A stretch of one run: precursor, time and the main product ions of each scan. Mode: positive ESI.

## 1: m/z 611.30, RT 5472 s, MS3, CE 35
567.3251;102 / 507.4059;1000 / 463.1964;40 / 419.3238;41 / 403.3524;46 / 401.3459;43 / 373.4509;73 / 295.3734;61 / 207.1401;46

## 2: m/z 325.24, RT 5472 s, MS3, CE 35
307.3710;1000 / 297.4062;49 / 247.0136;308 / 239.1386;37 / 219.0767;59 / 210.8976;70 / 208.8579;49 / 206.5521;31 / 195.3554;31 / 184.9828;92 / 171.1169;108 / 170.0167;79 / 168.9572;44 / 152.9896;46 / 116.8749;51 / 108.9203;33

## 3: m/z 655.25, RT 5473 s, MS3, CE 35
611.3222;584 / 580.7740;289 / 567.3661;184 / 551.6113;708 / 550.9444;1000 / 549.2233;71 / 522.9511;42 / 507.2789;108 / 463.3342;528 / 461.2433;109 / 455.3338;83 / 447.0435;337 / 445.3170;54 / 427.4606;111 / 419.2358;64 / 401.2091;54 / 359.1232;55 / 353.1061;78 / 329.3002;216 / 327.4926;72 / 313.1771;102 / 311.6799;167 / 295.2941;248 / 249.2231;77 / 194.9194;42

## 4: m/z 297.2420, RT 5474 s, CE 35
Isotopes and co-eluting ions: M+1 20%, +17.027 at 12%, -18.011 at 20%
279.1821;1000 / 239.1341;118 / 237.1198;37 / 221.1302;45 / 139.0175;41

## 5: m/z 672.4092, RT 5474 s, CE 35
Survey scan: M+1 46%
655.3262;1000 / 550.9201;61 / 373.3489;31 / 361.2124;35

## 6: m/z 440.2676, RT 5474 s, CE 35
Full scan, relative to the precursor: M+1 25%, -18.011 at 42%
425.1373;134 / 422.1455;1000 / 421.4619;609 / 417.7713;123 / 408.1227;157 / 404.6814;438 / 403.2955;170 / 398.8568;170 / 397.8424;260 / 395.0654;287 / 393.9635;208 / 391.2299;441 / 385.3341;62 / 383.3535;136 / 381.1344;198 / 377.9697;136 / 372.2961;271 / 341.2974;164 / 339.3383;49 / 315.0222;625 / 268.2260;100 / 267.2309;112 / 265.0424;237 / 263.2778;184 / 245.9657;313 / 243.1901;69 / 211.1134;339 / 193.1202;332 / 189.9729;151 / 174.9325;124 / 158.9400;178 / 145.1821;89

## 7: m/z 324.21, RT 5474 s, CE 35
268.1937;1000

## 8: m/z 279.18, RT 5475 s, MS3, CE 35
261.3179;1000 / 249.5332;38 / 243.1558;382 / 237.2585;132 / 235.1742;57 / 221.2308;226 / 220.2339;34 / 219.2255;48 / 209.0642;86 / 207.1460;104 / 203.2394;85 / 201.3581;54 / 197.0667;41 / 195.1085;65 / 189.0994;39 / 183.1524;188 / 179.1422;83 / 169.0912;83 / 163.1411;67 / 161.1811;46 / 146.8669;43 / 140.8932;120 / 139.1581;35 / 136.9955;46 / 135.0910;59 / 126.9751;58 / 123.1435;147 / 121.0374;46 / 119.1294;45 / 109.0436;50 / 94.9548;59

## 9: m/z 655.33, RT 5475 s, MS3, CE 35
637.2937;58 / 611.2766;376 / 567.3687;162 / 551.2065;1000 / 507.3672;435 / 471.8041;31 / 463.3627;45 / 461.5768;134 / 373.2330;202 / 307.1967;70 / 269.1250;37 / 255.0470;40 / 225.1782;430 / 221.2653;59 / 209.1142;79 / 200.2080;42

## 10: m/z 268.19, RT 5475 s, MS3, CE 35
251.9863;80 / 212.1590;1000

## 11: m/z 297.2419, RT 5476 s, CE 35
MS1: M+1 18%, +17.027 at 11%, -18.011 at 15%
279.2297;1000 / 261.3069;50 / 239.2004;79 / 237.2728;56 / 221.1840;55 / 197.0531;50

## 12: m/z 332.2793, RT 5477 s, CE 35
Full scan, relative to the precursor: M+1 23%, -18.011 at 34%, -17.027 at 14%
314.9446;395 / 314.2245;1000 / 301.1870;911 / 261.1153;331 / 229.0219;978 / 195.1910;459 / 179.0048;299

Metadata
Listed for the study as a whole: food metagenome, blank sample
Instrument: LTQ-FT (Thermo Fisher Scientific)
Sample: food: Liquid milk; organism: food metagenome
Data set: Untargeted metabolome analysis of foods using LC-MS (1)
